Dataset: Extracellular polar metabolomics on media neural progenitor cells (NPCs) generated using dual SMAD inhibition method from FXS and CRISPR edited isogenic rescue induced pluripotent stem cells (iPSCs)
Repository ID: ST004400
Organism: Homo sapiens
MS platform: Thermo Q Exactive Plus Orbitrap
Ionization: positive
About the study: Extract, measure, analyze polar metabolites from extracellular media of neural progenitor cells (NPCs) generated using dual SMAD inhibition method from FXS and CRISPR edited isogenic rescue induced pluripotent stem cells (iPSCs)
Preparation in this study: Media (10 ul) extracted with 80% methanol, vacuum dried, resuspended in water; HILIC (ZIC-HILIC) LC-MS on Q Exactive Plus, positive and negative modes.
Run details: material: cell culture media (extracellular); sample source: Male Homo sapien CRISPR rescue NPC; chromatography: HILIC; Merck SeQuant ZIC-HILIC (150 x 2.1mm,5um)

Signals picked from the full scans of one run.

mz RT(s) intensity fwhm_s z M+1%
151.048 486 3.6e6 20 1 5
152.032 486 2.6e6 11 - -
86.060 486 1.3e6 6 - -
131.118 487 1.0e7 7 1 6
153.066 487 1.6e6 10 - -
147.069 487 1.5e6 17 - -
211.107 487 1.4e6 10 1 12
315.114 487 8.7e5 17 1 18
147.112 487 8.6e5 10 - -
255.097 487 8.2e5 30 - -
225.087 487 4.6e5 8 - -
122.081 489 3.9e6 7 - -
130.044 489 1.9e6 14 - -
185.032 489 1.4e6 16 - -
103.087 489 8.7e5 8 - -
180.113 489 8.7e5 18 - -
273.107 489 7.7e5 14 - -
130.043 489 6.3e5 17 - -
229.118 489 6.1e5 20 - -
112.039 489 4.9e5 7 - -
265.139 489 4.8e5 7 - -
130.060 489 4.7e5 16 - -
189.087 489 4.7e5 14 - -
130.067 489 4.6e5 16 - -
84.045 490 9.5e7 17 1 5
130.055 490 3.1e6 17 - -
168.068 490 1.0e6 10 - -
85.029 490 9.0e5 21 - -
132.056 490 6.7e5 13 - -
331.092 490 6.3e5 18 - -
86.060 491 3.5e6 10 1 4
130.046 491 2.4e6 13 - -
147.071 491 2.1e6 13 - -
131.047 491 1.4e6 6 - -
218.128 491 1.1e6 17 - -
111.044 491 6.1e5 18 - -
130.058 491 5.6e5 18 - -
79.042 491 5.3e5 16 - -
130.002 491 4.8e5 8 - -
84.045 493 9.2e7 7 1 5
171.076 493 1.0e7 16 1 9
146.081 493 2.9e6 17 1 19
128.071 493 1.4e6 20 - -
80.050 493 7.7e5 18 - -
191.040 493 7.6e5 27 - -
236.139 493 6.9e5 17 - -
147.076 494 4.3e8 16 1 0
130.050 494 4.1e8 17 1 0
148.079 494 2.4e7 14 1 2
131.053 494 2.4e7 16 1 12
148.073 494 3.3e6 16 - -
122.081 494 2.5e6 6 - -
101.071 496 9.8e6 14 1 4
291.118 496 1.8e6 28 - -
152.032 496 1.6e6 11 - -
295.176 496 7.8e5 10 - -
110.060 496 7.3e5 40 - -
240.134 496 4.8e5 7 - -
105.102 497 7.7e6 7 - -
113.107 497 2.6e6 18 - -
194.129 497 1.5e6 28 - -
129.066 499 7.6e6 10 1 7
146.165 499 4.8e5 183 - -
133.061 500 4.8e6 14 - -
124.087 500 1.7e6 9 - -
87.056 500 7.9e5 14 - -
365.105 501 1.7e7 13 1 14
381.079 501 8.0e5 14 1 18
105.102 504 1.0e7 7 - -
576.192 504 1.3e6 16 1 22
88.076 506 1.1e7 13 - -
193.097 507 9.8e5 37 - -
168.069 507 6.8e5 80 - -
125.071 510 1.5e6 112 - -
72.081 516 2.5e6 138 - -
127.087 516 1.3e6 40 - -
106.050 517 4.5e6 13 1 3
88.040 517 5.6e5 26 - -
178.122 519 6.3e6 49 1 11
148.060 520 1.4e7 11 1 6
105.102 520 1.3e7 42 - -
74.097 520 6.2e6 33 - -
102.055 520 1.2e6 13 - -
192.024 520 6.3e5 11 - -
237.087 520 5.2e5 36 - -
126.103 521 1.3e6 40 - -
114.103 521 1.2e6 93 1 6
179.154 521 5.1e5 42 - -
134.045 527 1.2e6 6 - -
74.097 529 6.7e6 36 - -
124.087 529 1.9e6 33 - -
178.009 529 5.3e5 13 - -
134.045 531 1.3e6 9 1 6
184.073 531 6.0e5 23 - -
250.093 531 5.6e5 63 - -
203.175 533 1.2e6 90 - -
115.087 533 1.1e6 85 - -
128.118 533 7.3e5 96 - -
136.062 536 5.4e6 27 - -
123.055 539 4.3e6 76 - -
124.087 541 1.8e6 14 - -
192.032 541 7.1e5 16 - -
139.018 546 6.6e5 60 - -
124.087 557 1.8e6 16 - -
241.031 559 6.4e6 13 1 6
263.013 559 1.6e6 12 1 5
105.102 560 1.4e7 20 - -
74.097 566 7.1e6 20 - -
309.165 566 7.8e5 13 1 13
331.147 566 5.6e5 13 1 18
88.076 570 1.3e7 14 - -
111.092 575 1.2e6 52 - -
89.079 575 6.1e5 90 - -
104.107 576 6.2e6 9 - -
126.103 576 1.1e6 29 - -
104.071 579 8.3e5 12 1 6
105.102 580 1.4e7 44 - -
105.110 582 2.1e6 6 - -
127.087 582 7.5e5 190 1 8
136.062 583 4.6e6 11 - -
104.107 586 1.1e8 6 - -
114.091 586 1.1e6 29 1 11
88.076 590 1.4e7 26 - -
123.055 592 4.7e6 32 - -
104.110 592 1.7e6 19 - -
123.040 593 1.4e6 177 - -
104.107 598 2.5e8 6 1 6
123.055 598 4.4e6 6 - -
139.018 598 7.7e5 66 - -
139.123 598 7.0e5 196 - -
124.087 599 1.6e6 16 - -
90.092 600 1.0e6 53 - -
337.171 602 1.2e7 13 1 12
123.055 602 5.0e6 13 - -
70.066 602 5.7e5 133 1 12
309.165 603 1.3e6 13 1 13
88.076 605 1.1e7 10 - -
138.102 605 1.4e6 156 - -
130.097 605 9.5e5 14 - -
104.112 605 7.4e5 17 - -
81.045 605 6.3e5 16 - -
95.061 608 7.4e5 27 - -
112.087 609 1.9e6 9 1 7
123.075 610 1.2e6 30 1 4
126.102 610 5.2e5 11 - -
81.045 612 6.7e5 9 - -
124.087 613 1.5e6 11 - -
104.071 613 8.4e5 31 - -
265.111 615 4.7e7 32 1 12
122.071 615 1.8e7 33 - -
144.048 615 7.6e6 33 1 6
74.097 615 7.4e6 9 - -
427.094 615 5.6e5 13 1 16
266.109 615 5.0e5 34 - -
112.087 616 1.4e6 19 - -
139.098 616 7.9e5 29 1 7
124.087 619 1.6e6 9 - -
442.146 619 5.5e5 11 1 21
123.055 620 4.8e6 11 - -
126.102 620 5.7e5 9 - -
105.111 622 9.4e5 7 - -
140.082 623 2.3e6 37 - -
90.092 623 1.1e6 23 - -
139.018 623 7.1e5 33 - -
88.076 625 1.3e7 14 - -
105.102 626 1.2e7 19 - -
104.118 626 2.0e6 39 - -
124.087 628 1.5e6 23 - -
126.103 629 7.0e5 46 - -
88.076 633 1.3e7 7 1 5
105.102 633 1.2e7 7 - -
70.066 633 5.4e5 16 - -
74.097 635 7.1e6 12 - -
203.150 635 7.9e5 17 1 7
115.123 635 6.5e5 22 - -
105.102 639 1.3e7 10 1 5
88.076 639 1.3e7 13 - -
140.118 639 1.4e6 140 - -
111.092 639 1.1e6 53 - -
119.090 639 7.7e5 10 - -
136.062 641 4.6e6 42 - -
74.097 642 6.0e6 7 - -
125.071 642 1.1e6 163 - -
115.087 642 6.8e5 107 - -
239.106 643 5.6e5 36 - -
162.112 643 5.0e5 13 - -
90.092 645 1.0e6 12 - -
123.055 652 6.3e6 127 - -
124.087 654 1.5e6 30 - -
126.055 656 7.7e5 172 1 8
74.097 658 6.6e6 6 - -
136.062 658 5.5e6 33 - -
90.092 658 9.4e5 13 - -
104.071 659 9.3e5 58 - -
88.076 667 1.3e7 17 - -
105.102 669 1.3e7 26 - -
119.090 669 7.6e5 16 - -
87.092 672 1.4e6 19 - -
90.092 672 9.1e5 16 - -
104.107 675 1.5e6 46 - -
